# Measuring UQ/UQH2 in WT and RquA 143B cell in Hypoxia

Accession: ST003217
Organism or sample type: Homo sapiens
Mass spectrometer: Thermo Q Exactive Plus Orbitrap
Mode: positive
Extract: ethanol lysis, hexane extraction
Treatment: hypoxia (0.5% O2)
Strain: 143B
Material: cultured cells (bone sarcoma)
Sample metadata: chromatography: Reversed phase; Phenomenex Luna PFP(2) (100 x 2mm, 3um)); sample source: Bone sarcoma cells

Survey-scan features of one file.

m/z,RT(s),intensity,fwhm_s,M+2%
803.680,462,3.4e4,7,-
788.895,463,5.8e4,2,-
708.523,463,5.7e4,31,-
800.643,463,5.9e4,1,-
826.551,463,5.6e4,14,-
799.635,463,4.5e4,1,-
658.649,463,4.1e4,51,-
799.657,463,4.8e4,5,-
660.665,463,3.8e4,42,-
864.673,464,4.9e4,40,-
816.652,464,6.5e4,8,-
800.625,465,5.7e4,3,-
752.549,465,3.5e4,48,-
899.743,465,7.2e4,10,-
849.683,465,3.4e4,1,-
799.635,465,3.5e4,1,-
883.771,466,1.0e5,10,-
878.833,467,4.8e4,9,-
799.656,467,4.2e4,2,-
824.668,468,5.3e4,1,-
605.548,468,3.9e4,74,-
849.691,468,3.4e4,9,-
816.651,469,6.3e4,3,-
799.634,469,4.4e4,1,-
852.701,469,3.5e4,8,-
799.657,470,4.0e4,1,-
824.646,471,5.4e4,15,-
816.634,471,5.7e4,1,-
862.637,471,3.7e4,63,-
816.652,473,6.4e4,2,-
800.643,474,6.6e4,10,-
752.543,474,3.4e4,2,-
870.863,475,3.5e4,41,-
800.625,476,6.0e4,2,-
864.673,476,4.8e4,19,-
799.657,476,4.6e4,4,-
804.572,476,3.6e4,19,-
803.680,476,3.7e4,9,-
733.831,477,3.8e4,33,-
638.620,478,4.2e4,3,-
799.657,479,4.6e4,5,-
732.828,480,6.6e4,34,-
762.834,480,3.4e4,1,-
800.626,480,6.1e4,2,-
896.878,480,4.5e4,44,-
892.690,481,3.5e4,21,-
761.864,482,6.1e4,50,-
799.635,483,4.1e4,2,-
800.626,483,5.6e4,2,-
762.851,483,3.4e4,11,-
824.646,484,5.8e4,16,-
762.830,484,3.6e4,2,-
760.862,486,1.0e5,51,-
708.525,488,5.4e4,50,-
824.671,491,5.5e4,3,-
617.647,491,3.5e4,3,-
824.645,492,5.7e4,3,-
852.702,494,3.6e4,5,-
844.679,495,3.5e4,7,-
799.657,496,5.3e4,31,-
776.652,497,8.6e4,87,-
801.646,497,4.1e4,51,-
852.704,497,4.0e4,15,-
892.692,497,3.6e4,25,-
844.684,497,3.5e4,4,-
803.682,498,3.9e4,37,-
824.671,498,5.3e4,1,-
800.627,500,6.8e4,1,-
824.671,501,5.9e4,3,-
616.644,501,1.3e5,27,-
891.705,501,4.3e4,31,-
849.691,501,3.9e4,24,-
889.696,501,3.9e4,11,-
801.643,501,3.4e4,1,-
799.634,505,3.9e4,1,-
824.644,505,5.3e4,4,-
816.649,507,6.8e4,43,-
824.671,507,5.6e4,2,-
824.645,507,5.7e4,3,-
844.659,507,3.7e4,6,-
844.682,508,3.5e4,1,-
824.671,512,6.0e4,2,-
617.638,512,3.6e4,2,-
752.549,512,3.4e4,8,-
844.657,513,3.4e4,1,-
799.634,515,4.6e4,1,-
801.647,516,4.0e4,20,-
852.706,518,3.8e4,3,-
804.573,518,3.4e4,14,-
824.671,519,5.9e4,2,-
752.548,520,3.4e4,4,-
799.657,521,5.3e4,15,-
803.683,522,3.5e4,2,-
789.893,523,1.1e5,68,-
799.634,523,5.0e4,1,-
816.653,523,5.6e4,4,-
844.681,523,3.4e4,2,-
774.875,523,3.6e4,38,-
816.637,524,6.2e4,3,-
616.630,525,7.7e4,1,-
863.676,525,4.3e4,1,-
788.889,525,1.5e5,69,-
800.644,526,7.3e4,9,-
804.575,526,3.9e4,16,-
844.681,526,3.4e4,2,-
816.653,526,6.1e4,2,-
748.512,526,3.8e4,5,-
816.654,527,5.4e4,1,-
616.644,528,1.3e5,46,-
864.673,529,4.9e4,72,-
892.691,529,3.9e4,40,-
748.510,530,3.5e4,2,-
776.630,532,7.1e4,1,-
816.637,532,6.1e4,2,-
824.645,532,6.2e4,23,-
602.624,532,4.2e4,14,-
852.678,532,3.5e4,3,-
816.653,533,6.3e4,3,-
748.508,533,5.1e4,4,-
801.648,534,3.4e4,2,-
827.559,535,3.5e4,5,-
660.665,536,3.4e4,35,-
749.619,538,9.2e4,2,-
801.644,538,3.8e4,3,-
844.656,538,3.5e4,5,-
824.671,539,5.5e4,2,-
816.651,539,7.0e4,4,-
749.643,541,9.8e4,3,-
816.638,542,6.3e4,3,-
602.625,542,4.4e4,42,-
617.647,542,4.3e4,18,-
789.879,543,3.7e4,2,-
799.634,544,4.3e4,2,-
802.680,544,6.8e4,1,-
824.645,545,5.7e4,13,-
802.657,545,6.6e4,1,-
816.654,545,7.2e4,3,-
803.661,547,3.6e4,8,-
799.657,550,5.6e4,21,-
801.646,550,3.9e4,13,-
863.681,551,7.4e4,32,-
750.511,554,3.4e4,3,-
708.535,554,4.7e4,2,-
736.555,554,4.0e4,12,-
816.653,555,7.3e4,3,-
750.533,555,3.4e4,1,-
628.636,556,1.4e5,32,-
816.638,557,6.2e4,4,-
980.278,557,7.1e4,21,-
824.645,557,6.1e4,11,-
827.559,557,3.6e4,17,-
981.278,558,6.8e4,19,-
801.638,558,3.8e4,2,-
804.576,558,3.5e4,18,-
803.661,558,3.5e4,13,-
852.705,559,3.8e4,3,-
736.548,560,3.8e4,2,-
983.278,560,4.1e4,17,-
982.275,560,6.5e4,19,-
750.512,560,3.6e4,3,-
816.653,561,6.6e4,3,-
824.645,562,5.7e4,3,-
800.623,562,7.9e4,1,-
799.657,562,5.7e4,10,-
864.673,562,4.7e4,5,-
844.663,562,3.7e4,1,-
616.630,563,9.0e4,1,-
852.705,563,3.8e4,2,-
844.675,563,3.7e4,4,-
816.654,564,7.0e4,3,-
802.681,564,7.5e4,19,-
799.635,564,4.7e4,2,-
799.657,565,5.4e4,6,-
852.680,566,3.4e4,3,-
850.691,567,4.1e4,140,-
812.493,567,4.1e4,69,-
824.645,567,6.1e4,10,-
799.634,568,4.7e4,4,-
803.660,569,3.6e4,3,-
605.550,571,3.5e4,10,-
816.651,571,5.9e4,4,-
615.636,573,1.5e5,5,-
816.639,573,6.3e4,2,-
799.657,573,5.0e4,5,-
801.645,573,3.9e4,19,-
844.681,573,3.4e4,1,-
844.658,574,3.4e4,2,-
616.630,575,7.9e4,2,-
799.633,575,4.4e4,1,-
816.653,575,6.4e4,2,-
616.645,576,9.4e4,9,-
816.640,576,5.8e4,1,-
615.636,577,1.6e5,4,-
642.658,577,4.4e4,16,-
617.647,577,3.9e4,15,-
849.693,577,3.4e4,3,-
615.622,578,1.1e5,1,-
615.637,579,1.3e5,1,-
616.630,579,7.4e4,1,-
615.636,581,1.4e5,2,-
